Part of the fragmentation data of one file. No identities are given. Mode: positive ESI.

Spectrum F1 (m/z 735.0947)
102.023(7)
104.108(7)
159.005(50)
173.021(16)
238.750(7)
295.020(15)
309.036(9)
313.031(32)
327.047(11)
356.009(7)
360.326(8)
392.395(8)
449.046(52)
452.034(8)
463.062(100)
498.606(7)
514.807(8)
515.135(7)
545.728(9)
555.909(7)
561.061(8)
585.062(10)
599.078(65)
619.137(8)
627.436(9)
637.007(8)
649.347(8)
735.093(91)

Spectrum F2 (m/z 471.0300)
197.990(5)
198.998(63)
200.001(1)
334.005(3)
335.013(100)
336.016(7)
471.029(55)

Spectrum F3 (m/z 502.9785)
107.001(6)
120.111(6)
139.183(5)
139.864(5)
140.142(5)
158.151(7)
169.015(5)
181.058(6)
208.995(6)
272.928(5)
272.961(5)
285.051(6)
289.724(7)
291.246(6)
298.094(6)
320.906(5)
346.682(6)
364.301(6)
366.006(23)
366.161(6)
366.961(100)
368.239(6)
428.450(6)
443.252(7)
445.311(6)
468.776(6)
492.256(7)
502.977(73)

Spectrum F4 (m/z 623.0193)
103.990(3)
108.048(3)
113.011(3)
133.042(3)
149.071(3)
184.073(4)
214.971(4)
238.179(4)
238.182(3)
238.225(3)
262.732(3)
273.181(3)
309.103(3)
343.194(3)
344.054(3)
349.979(3)
350.987(63)
351.990(7)
352.919(3)
358.678(3)
427.888(3)
432.992(3)
459.164(3)
478.239(3)
485.994(8)
487.003(77)
512.131(3)
623.018(100)

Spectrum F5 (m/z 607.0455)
196.958(2)
197.990(8)
198.998(54)
211.105(2)
235.061(2)
238.283(3)
263.180(2)
269.225(2)
293.264(2)
328.025(2)
334.005(4)
335.013(95)
339.991(2)
340.711(2)
368.724(2)
381.713(2)
396.717(2)
433.522(2)
441.372(2)
466.014(2)
470.021(8)
470.826(2)
471.029(61)
472.032(3)
480.770(2)
507.806(2)
589.572(2)
607.045(100)

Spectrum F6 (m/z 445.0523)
135.121(5)
156.843(5)
159.006(50)
164.921(5)
173.021(60)
174.200(6)
181.131(5)
195.803(5)
197.232(5)
206.126(6)
208.110(5)
210.856(6)
287.828(5)
293.100(6)
295.021(55)
295.306(5)
299.194(6)
309.037(60)
310.043(6)
325.827(7)
381.162(6)
408.664(7)
416.023(6)
441.324(6)
445.052(100)

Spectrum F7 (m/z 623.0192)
213.964(6)
214.971(34)
215.224(3)
230.184(2)
237.975(3)
238.184(5)
247.724(3)
335.013(3)
345.052(2)
350.987(100)
351.990(11)
362.902(3)
372.725(3)
373.091(2)
393.919(3)
397.841(3)
458.257(3)
469.979(2)
474.238(3)
485.995(3)
486.047(4)
487.003(62)
488.006(4)
548.029(3)
571.495(3)
594.829(3)
610.489(3)
623.018(19)

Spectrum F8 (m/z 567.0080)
100.011(5)
109.002(6)
109.125(5)
112.030(5)
117.104(5)
127.139(5)
133.096(5)
156.169(6)
159.005(24)
201.257(6)
256.092(6)
266.072(7)
266.076(6)
278.177(6)
291.010(6)
295.021(33)
295.274(6)
323.062(6)
354.011(5)
375.700(7)
390.999(9)
399.757(6)
431.036(100)
458.761(7)
481.494(6)
503.890(5)

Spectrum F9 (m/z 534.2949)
104.070(4)
104.108(100)
111.888(4)
171.982(4)
172.206(4)
177.131(4)
184.073(4)
189.106(5)
210.878(4)
215.257(4)
227.079(4)
233.831(5)
258.113(4)
260.095(4)
276.951(4)
282.333(4)
287.804(5)
292.985(4)
331.828(4)
343.803(4)
354.417(5)
362.979(4)
387.687(5)
399.805(4)
440.464(4)
475.221(38)
506.820(4)
534.294(70)

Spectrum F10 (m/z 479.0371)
118.012(16)
119.143(17)
123.894(16)
143.985(17)
153.854(18)
159.840(16)
163.016(34)
170.167(17)
173.121(17)
195.079(17)
222.964(18)
230.280(15)
231.745(16)
237.244(17)
240.079(16)
255.859(16)
285.145(16)
315.368(15)
341.379(17)
363.354(18)
403.746(19)
419.254(26)
429.315(18)
431.158(18)
432.483(16)
438.989(17)
457.308(17)
479.036(100)

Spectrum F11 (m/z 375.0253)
107.089(4)
120.009(4)
120.858(4)
159.006(4)
189.158(4)
194.048(3)
195.003(5)
195.118(4)
206.894(4)
214.232(4)
225.271(4)
239.031(17)
240.039(17)
259.763(5)
273.840(4)
292.160(4)
295.899(4)
314.301(4)
329.127(5)
364.919(4)
375.025(100)

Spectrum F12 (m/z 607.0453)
111.093(2)
136.007(2)
148.088(2)
148.921(2)
166.891(2)
197.990(6)
198.998(11)
288.876(2)
327.891(2)
335.013(34)
419.844(2)
438.318(2)
442.176(2)
469.703(2)
470.021(7)
471.029(38)
471.980(2)
472.032(4)
490.531(2)
491.187(2)
500.205(2)
506.254(2)
539.306(2)
545.338(2)
557.622(2)
579.794(2)
602.414(2)
607.045(100)

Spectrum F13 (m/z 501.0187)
104.939(5)
107.059(5)
110.972(5)
113.106(6)
125.083(6)
145.894(6)
151.915(7)
153.082(6)
214.972(12)
228.987(11)
259.103(6)
269.277(6)
292.760(6)
314.269(7)
342.020(6)
350.987(40)
365.002(51)
397.859(6)
426.219(7)
463.353(7)
464.550(6)
472.421(6)
501.018(100)

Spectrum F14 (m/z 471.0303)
103.951(1)
131.134(1)
159.006(1)
171.062(1)
177.131(1)
193.061(1)
197.990(10)
198.998(88)
200.001(2)
202.243(1)
246.282(1)
259.118(1)
261.161(1)
284.749(1)
291.024(1)
295.021(1)
334.005(4)
335.013(100)
336.016(6)
362.794(1)
368.132(1)
376.796(1)
392.031(1)
393.240(1)
399.846(1)
440.721(1)
452.878(1)
471.029(60)

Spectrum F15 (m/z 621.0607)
106.889(3)
140.069(5)
156.063(4)
180.816(3)
198.998(6)
208.245(3)
211.758(3)
211.907(3)
229.823(3)
238.186(5)
238.189(4)
283.769(3)
291.140(3)
335.013(28)
349.029(34)
370.884(3)
382.838(3)
395.464(3)
401.856(3)
471.029(7)
485.045(55)
491.209(4)
511.777(4)
555.725(4)
564.512(4)
596.013(3)
605.111(3)
621.060(100)

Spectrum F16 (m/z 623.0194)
101.088(5)
123.863(4)
140.069(7)
175.915(4)
179.166(4)
187.815(4)
200.848(4)
202.951(4)
214.971(17)
237.037(4)
238.184(8)
241.306(4)
252.724(4)
257.147(7)
288.133(4)
315.158(4)
350.987(100)
378.231(4)
390.102(5)
406.267(4)
410.735(5)
455.276(4)
486.048(4)
487.003(51)
494.313(4)
494.813(4)
607.549(5)
623.018(42)

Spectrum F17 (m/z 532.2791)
104.108(46)
145.088(8)
169.798(7)
171.024(6)
183.993(6)
212.013(8)
219.972(13)
220.980(9)
238.962(8)
284.835(8)
285.127(7)
289.820(7)
294.034(7)
310.042(6)
317.761(6)
386.747(7)
395.106(7)
398.662(7)
411.843(7)
412.932(6)
417.760(7)
428.228(7)
429.798(7)
463.339(7)
473.205(22)
475.436(7)
515.872(7)
532.279(100)

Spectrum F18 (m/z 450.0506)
107.871(3)
114.137(3)
137.068(4)
150.013(4)
159.005(100)
160.009(16)
161.816(3)
173.032(4)
177.016(17)
197.892(4)
200.195(3)
203.905(4)
226.181(3)
230.224(4)
235.925(4)
295.021(23)
295.766(3)
298.697(3)
313.031(99)
314.034(21)
317.043(3)
339.979(3)
352.134(3)
363.843(4)
372.878(4)
374.206(3)
392.119(3)
450.050(54)

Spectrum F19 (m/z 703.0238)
156.848(17)
185.852(18)
231.189(20)
237.729(27)
237.732(33)
254.138(19)
273.040(18)
274.693(17)
284.877(20)
300.326(21)
321.060(19)
339.672(18)
371.134(18)
371.841(18)
376.220(18)
409.678(19)
409.983(18)
445.503(19)
472.066(18)
510.872(18)
519.124(18)
530.392(18)
545.707(19)
567.052(100)
655.749(20)
673.103(18)
677.007(20)
703.022(30)

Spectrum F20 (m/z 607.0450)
124.105(2)
197.990(13)
198.884(2)
198.998(30)
228.917(2)
238.291(4)
238.294(2)
247.813(2)
258.889(2)
271.825(2)
300.145(2)
321.336(2)
334.005(9)
335.013(100)
336.016(8)
354.184(2)
378.903(2)
397.370(2)
422.710(2)
426.414(2)
470.021(13)
471.029(90)
510.211(2)
548.813(2)
555.094(2)
565.416(2)
600.730(2)
607.045(52)

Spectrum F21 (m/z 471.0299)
113.966(2)
115.988(2)
118.010(2)
135.023(2)
149.822(2)
159.005(2)
176.088(2)
187.846(2)
197.990(3)
198.998(93)
203.770(2)
220.001(2)
247.108(2)
257.238(2)
275.026(2)
291.812(2)
334.026(2)
335.013(100)
336.016(3)
352.175(2)
367.278(2)
389.286(2)
389.771(2)
391.147(2)
413.863(2)
433.143(2)
460.665(2)
471.029(27)

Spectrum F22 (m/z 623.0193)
101.141(2)
102.067(2)
102.889(2)
126.939(2)
140.069(4)
141.041(2)
185.803(2)
209.878(2)
214.972(10)
238.187(3)
258.138(3)
269.763(2)
316.706(2)
332.775(3)
349.028(4)
350.987(80)
466.154(3)
485.995(5)
487.003(94)
488.006(3)
530.290(2)
559.043(3)
574.002(3)
584.382(2)
588.108(2)
590.997(2)
604.335(3)
623.019(100)

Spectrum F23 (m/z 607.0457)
101.921(5)
108.130(6)
151.880(5)
152.909(5)
157.122(5)
163.877(5)
174.073(5)
198.998(49)
202.758(5)
238.276(6)
258.043(5)
288.358(5)
329.008(5)
335.013(100)
340.757(6)
348.709(5)
356.371(6)
369.010(5)
378.848(5)
422.874(5)
433.115(5)
435.444(5)
471.029(89)
491.228(6)
559.900(5)
579.620(6)
596.283(6)
607.045(43)

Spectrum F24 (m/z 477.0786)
145.849(15)
155.018(19)
159.005(21)
161.097(17)
173.021(75)
180.860(18)
190.861(16)
207.000(16)
212.155(16)
220.267(16)
228.005(16)
235.218(18)
239.753(16)
245.090(16)
246.890(15)
255.060(18)
280.790(18)
294.242(15)
312.325(17)
331.058(18)
341.063(23)
365.883(16)
380.300(20)
418.243(25)
420.896(17)
459.037(17)
464.286(17)
477.078(100)

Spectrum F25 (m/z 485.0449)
113.966(2)
122.161(2)
124.067(2)
140.895(2)
144.940(2)
159.058(2)
198.855(2)
198.998(29)
199.765(2)
213.013(15)
213.964(2)
248.121(2)
301.809(2)
335.013(34)
340.922(2)
345.268(2)
348.971(9)
349.029(56)
352.943(2)
364.676(2)
386.139(2)
388.458(2)
395.957(2)
417.277(2)
428.488(2)
431.338(2)
474.231(2)
485.044(100)

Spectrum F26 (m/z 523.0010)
104.108(48)
120.975(12)
125.163(12)
146.925(13)
175.004(11)
184.011(14)
184.073(100)
187.990(12)
196.967(11)
197.052(11)
197.236(11)
219.972(11)
248.731(13)
253.164(15)
342.187(11)
356.781(13)
371.887(11)
412.814(11)
420.736(16)
501.219(14)
509.751(12)
512.541(12)
522.999(16)

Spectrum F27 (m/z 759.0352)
118.092(7)
135.158(7)
169.038(6)
184.073(33)
187.826(8)
193.841(6)
196.000(6)
237.294(10)
237.297(11)
275.204(6)
294.997(7)
341.823(7)
350.987(36)
355.157(7)
474.726(7)
487.003(100)
591.596(7)
598.640(7)
604.217(7)
622.064(11)
622.545(6)
623.019(57)
640.980(6)
648.494(6)
654.389(7)
700.469(7)
725.444(7)
759.034(87)

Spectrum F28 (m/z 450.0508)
115.986(2)
127.962(2)
143.862(2)
151.902(2)
155.163(2)
159.006(100)
160.009(13)
177.011(2)
177.016(10)
197.244(2)
227.218(2)
239.206(2)
252.876(2)
276.721(2)
295.021(26)
296.024(4)
297.045(2)
299.777(2)
301.828(2)
312.024(2)
313.031(58)
314.035(16)
324.360(2)
336.230(2)
348.064(2)
351.181(2)
436.305(2)
450.050(19)

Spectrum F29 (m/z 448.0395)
100.944(4)
103.972(4)
111.850(4)
124.012(4)
159.006(100)
166.925(3)
167.154(4)
174.979(5)
176.008(49)
177.016(6)
178.899(4)
183.020(4)
199.211(4)
250.987(4)
281.002(4)
295.021(27)
295.138(4)
298.045(6)
310.995(20)
311.001(3)
311.998(7)
312.023(43)
313.031(44)
418.401(4)
423.153(4)
431.979(5)
444.348(5)
448.039(38)

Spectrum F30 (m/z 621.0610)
157.066(6)
187.981(6)
188.061(6)
195.950(6)
198.998(10)
227.160(7)
236.824(6)
238.188(12)
255.765(6)
310.367(6)
317.141(7)
335.013(49)
348.021(7)
349.028(36)
417.192(6)
418.434(6)
432.118(6)
442.336(6)
471.029(8)
474.567(6)
485.044(38)
490.674(6)
491.416(7)
512.460(6)
554.171(6)
575.540(7)
594.923(7)
621.060(100)

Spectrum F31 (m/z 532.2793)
104.108(91)
117.854(5)
120.094(6)
135.115(6)
180.206(5)
215.824(5)
263.919(5)
264.749(5)
290.789(6)
291.762(6)
297.279(6)
301.274(5)
305.216(6)
318.917(7)
345.220(5)
356.995(11)
367.376(5)
455.213(6)
473.205(49)
473.302(7)
491.166(7)
516.255(5)
528.656(7)
529.434(6)
532.279(100)

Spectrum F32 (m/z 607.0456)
110.869(2)
128.872(2)
130.173(2)
180.006(3)
181.151(3)
198.998(3)
226.162(3)
228.019(2)
236.071(3)
238.294(5)
242.898(3)
276.827(3)
279.071(3)
292.795(3)
324.203(3)
335.013(32)
361.003(3)
382.257(3)
393.969(3)
423.260(3)
453.897(3)
470.021(3)
471.029(45)
499.457(3)
518.656(3)
530.977(3)
577.909(4)
607.044(100)

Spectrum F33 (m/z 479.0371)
116.860(28)
116.878(31)
118.126(29)
135.153(32)
140.017(32)
141.141(31)
144.966(28)
156.821(37)
164.842(30)
168.213(28)
168.979(33)
175.783(36)
195.853(29)
197.887(29)
207.166(37)
215.038(29)
257.127(34)
258.255(31)
285.167(33)
292.835(34)
380.243(34)
419.255(100)
427.353(31)

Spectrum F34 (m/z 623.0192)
133.975(5)
140.069(6)
152.951(5)
198.998(4)
214.972(16)
238.157(5)
238.160(7)
307.814(4)
335.013(6)
350.987(94)
396.951(5)
398.060(5)
421.395(5)
431.443(4)
433.060(4)
440.809(5)
445.034(4)
472.032(6)
473.035(5)
477.799(6)
487.003(93)
488.006(8)
528.253(5)
551.424(4)
560.828(4)
587.922(5)
613.553(5)
623.019(100)

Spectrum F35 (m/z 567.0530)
116.027(6)
159.005(34)
170.189(6)
197.959(6)
235.757(5)
240.028(7)
295.021(14)
320.173(6)
320.814(5)
323.880(6)
328.078(6)
333.945(6)
341.196(7)
356.293(5)
377.113(6)
393.279(6)
400.739(6)
401.785(6)
407.200(6)
431.036(100)
442.943(6)
516.627(6)
519.839(6)
526.091(7)
528.031(6)
533.319(6)
545.838(6)
567.052(31)

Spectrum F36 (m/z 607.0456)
118.022(2)
125.918(2)
127.879(2)
135.171(2)
146.889(3)
182.015(2)
197.990(4)
198.998(67)
222.164(3)
224.152(2)
233.739(3)
235.978(3)
238.285(4)
238.288(4)
246.187(2)
303.765(2)
316.976(3)
335.013(87)
336.017(4)
401.282(3)
471.029(59)
472.032(10)
479.778(3)
498.266(3)
521.103(3)
575.517(3)
589.273(3)
607.045(100)

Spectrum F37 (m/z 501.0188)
103.919(6)
110.018(5)
110.068(6)
136.102(6)
175.947(6)
187.058(6)
188.776(5)
214.972(32)
243.166(6)
244.000(6)
257.956(6)
259.217(6)
282.905(7)
350.987(48)
354.929(5)
365.003(100)
375.322(6)
375.726(6)
378.904(7)
389.677(5)
422.207(7)
442.962(6)
445.216(6)
446.867(6)
476.299(6)
479.566(6)
496.925(6)
501.018(74)

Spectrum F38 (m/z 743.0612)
142.106(5)
198.998(20)
216.172(5)
226.111(5)
237.209(8)
237.212(5)
260.718(5)
281.882(5)
335.013(53)
368.427(6)
389.735(6)
399.933(6)
409.914(5)
412.174(5)
471.029(47)
476.065(5)
491.187(7)
533.549(5)
541.834(5)
560.235(6)
577.419(5)
607.045(54)
608.049(6)
618.928(5)
627.365(9)
656.371(5)
672.412(5)
743.060(100)

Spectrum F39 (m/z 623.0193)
177.862(3)
180.114(2)
204.770(2)
214.971(5)
238.165(3)
266.846(2)
273.102(3)
289.133(2)
293.848(2)
299.683(2)
349.029(3)
350.987(92)
351.990(4)
353.715(2)
378.839(2)
382.748(2)
396.876(2)
397.989(3)
415.872(3)
417.295(3)
484.095(3)
486.047(5)
487.003(84)
496.774(3)
536.849(2)
595.446(2)
617.534(2)
623.018(100)

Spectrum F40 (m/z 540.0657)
104.078(10)
104.108(51)
122.842(10)
122.854(11)
125.983(11)
128.139(14)
151.100(10)
164.984(12)
168.866(11)
201.764(9)
235.880(10)
251.128(10)
272.323(12)
273.316(11)
281.846(10)
283.283(11)
311.993(11)
388.000(12)
399.393(13)
399.939(12)
404.049(10)
418.160(12)
481.231(100)
484.537(12)
495.118(11)
511.254(11)
540.065(49)

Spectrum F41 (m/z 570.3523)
104.108(90)
134.007(8)
146.982(15)
159.009(7)
192.041(7)
198.021(7)
198.770(8)
201.960(7)
259.323(7)
288.715(7)
290.257(8)
302.732(8)
307.833(7)
315.918(7)
335.211(7)
337.088(7)
343.927(7)
392.435(7)
416.339(8)
471.577(7)
481.734(8)
491.198(8)
508.462(8)
511.278(66)
525.097(7)
538.114(7)
545.742(7)
570.352(100)

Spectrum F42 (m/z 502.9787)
104.108(26)
144.100(7)
191.840(6)
224.918(7)
230.945(47)
244.808(7)
266.735(8)
275.098(7)
289.128(6)
292.882(7)
293.060(7)
312.976(8)
314.869(7)
326.331(7)
336.842(7)
341.004(7)
346.057(7)
354.172(7)
355.090(7)
365.003(11)
366.005(10)
366.961(100)
422.699(7)
436.996(7)
439.050(7)
443.252(70)
450.979(7)
502.976(53)

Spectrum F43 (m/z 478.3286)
105.923(1)
119.036(1)
132.999(1)
146.045(1)
147.025(1)
152.185(1)
162.131(1)
163.016(3)
163.087(1)
171.970(1)
181.782(1)
184.073(1)
197.836(2)
205.127(1)
210.830(1)
214.004(1)
220.926(1)
283.858(1)
329.846(1)
334.019(1)
342.013(1)
350.948(1)
354.277(1)
356.297(2)
399.015(1)
412.347(1)
419.255(7)
478.328(100)

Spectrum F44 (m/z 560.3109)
104.108(58)
108.076(6)
118.926(6)
130.168(7)
163.002(6)
165.121(8)
197.897(6)
233.003(6)
239.833(7)
240.817(6)
247.799(6)
252.992(6)
281.977(6)
298.991(6)
300.345(6)
306.236(8)
310.384(6)
335.786(6)
346.149(7)
399.036(7)
404.379(6)
491.196(6)
501.236(23)
502.150(6)
511.497(8)
524.726(7)
541.134(7)
560.310(100)

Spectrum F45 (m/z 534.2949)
104.108(100)
164.129(4)
166.800(5)
167.855(5)
169.797(4)
179.987(4)
184.050(4)
184.996(5)
202.834(4)
208.202(5)
209.196(5)
210.243(5)
210.904(4)
212.890(4)
214.959(4)
224.836(4)
256.887(4)
282.714(5)
320.337(4)
335.285(5)
356.067(4)
359.416(5)
374.056(4)
397.962(4)
407.177(4)
475.221(45)
534.294(96)

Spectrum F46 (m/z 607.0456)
118.103(3)
120.157(2)
142.048(2)
143.062(2)
169.209(2)
187.869(2)
197.990(11)
198.998(50)
238.288(3)
255.099(2)
263.738(2)
264.018(2)
323.183(2)
334.005(9)
335.013(100)
336.016(4)
339.657(2)
427.894(3)
438.136(2)
448.996(2)
470.021(4)
471.029(73)
472.032(5)
480.363(2)
561.782(3)
570.720(2)
593.035(3)
607.045(71)

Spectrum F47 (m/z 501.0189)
101.853(5)
106.887(5)
106.964(4)
112.974(5)
126.841(4)
127.887(5)
159.923(5)
194.147(5)
203.070(5)
214.972(25)
223.239(4)
228.987(9)
231.105(5)
247.731(4)
252.832(5)
275.009(4)
292.683(4)
307.295(4)
315.193(6)
342.387(4)
350.987(60)
356.911(5)
365.003(87)
388.158(4)
402.806(5)
421.254(4)
491.187(6)
501.018(100)

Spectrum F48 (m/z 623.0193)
123.859(4)
130.920(5)
144.047(5)
147.812(5)
169.201(5)
172.787(4)
191.023(5)
200.043(6)
201.803(5)
214.971(27)
238.160(5)
266.719(6)
290.222(5)
304.303(6)
327.156(5)
332.234(6)
350.987(100)
434.246(5)
436.167(5)
472.032(6)
487.003(95)
491.132(5)
508.912(5)
591.230(7)
623.018(81)

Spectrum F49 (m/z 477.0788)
110.910(21)
116.980(20)
133.048(20)
134.040(20)
145.913(21)
153.130(19)
163.016(35)
173.021(41)
197.765(21)
209.074(22)
240.036(25)
270.100(22)
288.024(21)
319.953(21)
327.047(100)
328.126(23)
363.430(26)
363.943(23)
377.889(23)
417.239(30)
424.991(22)
432.721(22)
452.173(22)
455.339(25)
460.429(21)
461.743(24)
465.923(24)
477.078(35)

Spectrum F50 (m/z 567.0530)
132.972(4)
159.005(15)
201.199(4)
245.075(3)
247.124(3)
255.037(4)
269.206(4)
278.024(4)
291.912(4)
295.021(31)
321.811(4)
334.155(4)
362.703(5)
364.951(4)
371.324(4)
372.654(4)
373.007(5)
373.749(4)
376.983(4)
385.311(4)
390.999(5)
431.037(100)
454.464(4)
507.247(4)
522.137(4)
558.007(4)
567.053(66)

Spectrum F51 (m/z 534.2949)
104.108(100)
105.922(3)
109.984(3)
124.968(3)
127.029(3)
179.174(3)
194.147(3)
212.245(4)
222.882(3)
242.291(3)
243.920(3)
243.993(3)
274.010(3)
275.056(3)
283.041(3)
293.166(3)
293.185(3)
329.137(3)
329.186(3)
332.385(3)
344.369(3)
400.849(3)
421.235(3)
472.372(4)
475.221(36)
491.157(3)
534.294(13)

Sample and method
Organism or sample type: Bathymodiolus puteoserpentis
Preparation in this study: Cryosections of mussel gill tissue, DHB matrix, AP-MALDI imaging in positive mode with MS/MS at different collision energies on a high-resolution Orbitrap instrument.
Sample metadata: method: AP-MALDI imaging, DHB matrix, positive mode
Project: MetaboLights MTBLS805 - GNPS Spatial metabolomics of in situ, host-microbe interactions (On-tissue MALDI imaging MS/MS assay)
